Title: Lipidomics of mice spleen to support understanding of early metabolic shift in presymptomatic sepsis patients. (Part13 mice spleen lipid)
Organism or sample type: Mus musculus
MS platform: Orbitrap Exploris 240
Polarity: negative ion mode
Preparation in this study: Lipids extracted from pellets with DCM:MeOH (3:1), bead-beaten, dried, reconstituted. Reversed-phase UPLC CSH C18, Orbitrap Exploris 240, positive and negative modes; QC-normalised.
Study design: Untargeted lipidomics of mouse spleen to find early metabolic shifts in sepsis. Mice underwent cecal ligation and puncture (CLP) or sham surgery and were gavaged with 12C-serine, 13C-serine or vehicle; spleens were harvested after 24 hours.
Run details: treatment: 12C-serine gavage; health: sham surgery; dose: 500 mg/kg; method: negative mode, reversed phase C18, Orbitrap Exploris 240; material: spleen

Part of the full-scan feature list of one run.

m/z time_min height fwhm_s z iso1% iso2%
818.066 5.37 2.3e5 7 1 82 -
806.497 5.38 7.3e5 7 1 60 -
924.057 5.38 5.0e5 7 1 64 106
800.141 5.38 3.2e5 15 - - -
949.160 5.38 2.5e5 5 1 82 68
729.178 5.40 1.1e6 20 1 58 50
934.080 5.40 2.4e5 7 1 82 93
1023.016 5.41 4.9e5 6 1 47 25
786.181 5.41 4.2e5 6 - - -
655.066 5.41 3.8e5 5 1 65 59
1040.077 5.41 2.6e5 6 - - -
819.160 5.41 2.1e5 6 - - -
929.132 5.42 2.0e6 6 1 75 107
956.152 5.42 1.7e6 6 1 88 79
741.213 5.42 7.4e5 5 1 63 -
1438.302 5.42 5.5e5 6 1 128 -
1448.331 5.42 3.7e5 5 1 114 -
1419.378 5.42 3.3e5 5 1 107 -
983.051 5.42 3.0e5 5 1 64 -
872.053 5.42 2.9e5 7 1 71 -
857.181 5.42 2.2e5 7 - - -
806.196 5.42 2.1e5 8 - - -
1007.148 5.43 1.9e6 6 1 93 96
1020.018 5.43 1.3e6 6 1 71 53
1018.020 5.43 1.0e6 6 1 86 -
297.047 5.43 7.8e5 6 1 27 18
940.161 5.43 7.5e5 5 1 76 42
939.160 5.43 7.5e5 5 - - -
846.156 5.43 2.6e5 7 1 55 85
814.040 5.44 1.9e6 7 1 56 59
812.041 5.44 1.5e6 8 1 65 -
875.148 5.44 1.3e6 6 1 71 62
842.127 5.44 1.3e6 5 1 68 43
1028.049 5.44 1.2e6 6 1 81 99
785.180 5.44 7.4e5 6 - - -
787.178 5.44 4.3e5 6 1 50 -
874.051 5.44 3.9e5 6 1 50 -
1038.079 5.44 3.8e5 6 1 79 -
371.066 5.44 3.2e5 6 1 35 -
827.227 5.44 2.9e5 6 1 64 47
952.138 5.44 2.8e5 6 - - -
845.076 5.44 2.7e5 8 1 54 83
863.158 5.44 2.5e5 6 - - -
849.112 5.45 6.0e5 5 - - -
850.111 5.45 5.4e5 6 1 73 51
820.071 5.45 3.4e5 9 - - -
818.030 5.45 2.8e5 6 1 44 -
882.052 5.47 3.1e5 4 - - -
883.056 5.47 3.1e5 7 - - -
884.053 5.48 5.1e5 29 1 65 -
810.035 5.49 3.4e5 14 - - -
1067.114 5.53 2.2e5 7 1 65 104
928.014 5.54 4.1e5 6 1 73 104
956.123 5.54 3.9e5 3 - - -
802.122 5.54 3.5e5 7 - - -
832.513 5.54 3.2e5 8 - - -
903.115 5.54 3.1e5 8 - - -
886.053 5.54 3.1e5 29 - - -
925.505 5.54 3.0e5 5 1 77 -
789.144 5.55 2.3e6 5 1 76 56
815.139 5.55 7.7e5 5 1 66 53
1487.285 5.55 5.9e5 4 1 130 -
671.099 5.55 5.4e5 5 1 56 59
831.112 5.55 5.3e5 7 - - -
744.105 5.55 4.9e5 3 - - -
653.086 5.55 4.3e5 5 1 52 39
902.114 5.55 3.4e5 8 - - -
798.529 5.55 3.2e5 7 1 47 -
938.043 5.55 2.9e5 7 1 77 72
744.073 5.55 2.7e5 3 - - -
833.035 5.56 8.0e5 7 1 75 104
811.127 5.56 6.2e5 5 1 50 57
876.038 5.56 5.2e5 7 1 67 -
203.087 5.56 5.1e5 5 - - -
834.109 5.56 2.9e5 5 - - -
819.137 5.56 2.2e5 8 - - -
203.074 5.56 2.2e5 4 - - -
891.009 5.57 6.1e5 6 1 76 96
901.039 5.57 4.4e5 7 1 73 71
866.007 5.57 3.9e5 7 1 60 -
909.089 5.57 2.6e5 6 - - -
927.094 5.57 2.2e5 5 - - -
207.837 5.62 2.5e5 22 - - -
205.840 5.63 2.4e5 23 - - -
1020.018 5.67 1.9e6 8 1 72 60
1007.148 5.67 1.8e6 9 1 94 -
1018.020 5.67 1.5e6 8 1 83 -
849.111 5.67 6.9e5 6 1 78 64
983.050 5.67 4.8e5 5 1 73 100
821.114 5.67 2.2e5 7 - - -
1055.994 5.67 2.1e5 6 1 65 73
956.153 5.68 1.6e6 6 1 86 75
929.133 5.68 1.2e6 10 1 85 108
1055.129 5.68 4.3e5 7 1 77 62
755.133 5.68 3.4e5 7 1 56 46
1066.026 5.68 3.2e5 6 1 76 65
965.157 5.68 3.1e5 5 1 68 -
766.026 5.68 2.2e5 7 1 45 38
1064.027 5.69 2.6e5 7 1 97 -
341.049 5.69 2.2e5 38 - - -
883.534 5.70 2.1e6 8 1 54 16
219.845 5.71 4.8e5 22 - - -
493.242 5.71 2.2e5 30 - - -
857.131 5.72 1.4e6 7 1 74 -
782.497 5.72 1.2e6 7 - - -
779.115 5.72 8.9e5 6 1 70 -
874.560 5.72 5.0e5 12 1 61 23
833.518 5.72 3.5e5 7 1 49 20
789.144 5.73 1.9e6 5 1 72 66
806.138 5.73 3.2e5 3 1 74 68
760.491 5.73 2.7e5 5 1 44 -
810.508 5.73 2.5e5 7 1 45 -
888.059 5.74 2.1e6 3 1 66 53
902.113 5.74 1.9e6 3 1 74 63
249.978 5.74 1.8e6 3 - - -
878.032 5.74 1.8e6 5 1 83 95
962.080 5.74 1.5e6 3 1 81 79
235.926 5.74 1.4e6 3 - - -
952.051 5.74 1.2e6 5 1 80 92
948.025 5.74 1.2e6 3 1 74 56
842.007 5.74 1.2e6 5 1 37 27
892.086 5.74 1.0e6 5 1 76 104
870.001 5.74 9.9e5 6 1 64 49
868.003 5.74 8.4e5 6 1 69 -
239.949 5.74 7.4e5 3 - - -
221.025 5.74 6.7e5 4 - - -
937.998 5.74 6.3e5 5 1 74 95
225.897 5.74 5.8e5 3 - - -
862.103 5.74 4.7e5 6 1 73 107
1098.043 5.74 4.5e5 3 - - -
215.868 5.74 4.3e5 3 - - -
231.932 5.74 4.1e5 3 - - -
801.119 5.74 3.2e5 5 - - -
856.070 5.74 3.2e5 3 - - -
957.050 5.74 3.2e5 5 1 45 -
926.059 5.74 2.8e5 5 - - -
1052.127 5.74 2.7e5 5 - - -
217.865 5.74 2.4e5 4 - - -
229.921 5.74 2.3e5 6 - - -
1054.131 5.74 2.2e5 4 - - -
783.500 5.75 5.4e5 7 - - -
827.982 5.75 3.2e5 7 1 66 -
821.533 5.75 2.2e5 7 1 54 -
817.158 5.77 1.8e6 5 1 75 68
824.544 5.77 8.7e5 7 1 50 15
727.107 5.77 8.3e5 5 1 60 44
781.114 5.77 7.7e5 6 1 57 35
944.020 5.77 7.5e5 6 1 65 59
979.130 5.77 6.7e5 5 1 92 83
655.067 5.77 6.0e5 6 1 62 48
919.074 5.77 5.1e5 6 1 89 69
880.152 5.77 4.6e5 5 1 79 58
829.980 5.77 4.4e5 7 1 50 56
774.529 5.77 4.4e5 8 1 54 12
221.842 5.77 3.5e5 31 - - -
988.030 5.77 2.8e5 6 - - -
927.968 5.77 2.4e5 5 1 70 107
793.136 5.77 2.1e5 5 - - -
747.115 5.78 9.5e5 4 1 51 22
853.135 5.78 5.4e5 5 1 79 102
942.023 5.78 5.3e5 5 1 88 -
990.028 5.78 4.5e5 5 1 55 46
979.997 5.78 3.0e5 5 1 66 62
989.029 5.78 2.9e5 6 - - -
951.137 5.78 2.2e5 6 - - -
983.125 5.81 2.2e5 14 - - -
952.139 5.82 6.0e5 8 - - -
1066.027 5.82 3.3e5 7 1 71 -
1055.993 5.82 2.6e5 8 1 83 -
1038.078 5.83 1.8e6 7 1 80 74
983.050 5.83 5.7e5 7 1 96 96
821.114 5.83 4.7e5 6 1 69 57
965.156 5.83 4.2e5 7 1 69 74
1055.129 5.83 3.7e5 7 1 54 59
731.065 5.83 2.3e5 5 - - -
1027.057 5.83 2.2e5 7 - - -
956.151 5.84 2.3e6 7 1 83 79
849.111 5.84 1.4e6 6 1 63 68
876.147 5.84 7.4e5 7 1 73 43
1041.017 5.84 2.6e5 5 1 73 -
1016.024 5.84 2.5e5 5 1 72 -
1044.095 5.84 2.4e5 5 1 67 -
1064.028 5.84 2.4e5 7 1 93 -
1078.030 5.84 2.3e5 5 1 73 94
1053.132 5.84 2.2e5 7 1 87 -
1043.022 5.85 3.3e5 6 1 72 63
1051.054 5.85 2.6e5 6 - - -
1041.082 5.86 6.5e5 7 1 69 33
808.513 5.86 4.2e5 11 1 53 -
1026.058 5.86 2.7e5 6 - - -
860.537 5.86 2.4e5 8 1 35 -
778.044 5.87 2.3e6 5 1 63 106
788.073 5.87 1.7e6 5 1 67 82
770.013 5.87 8.9e5 5 1 63 55
768.016 5.87 7.4e5 5 1 53 -
798.102 5.87 5.2e5 5 1 60 45
1352.249 5.87 2.6e5 3 1 72 76
733.549 5.87 2.4e5 7 1 40 -
782.041 5.89 1.1e6 6 1 46 26
882.056 5.89 3.6e5 4 1 70 -
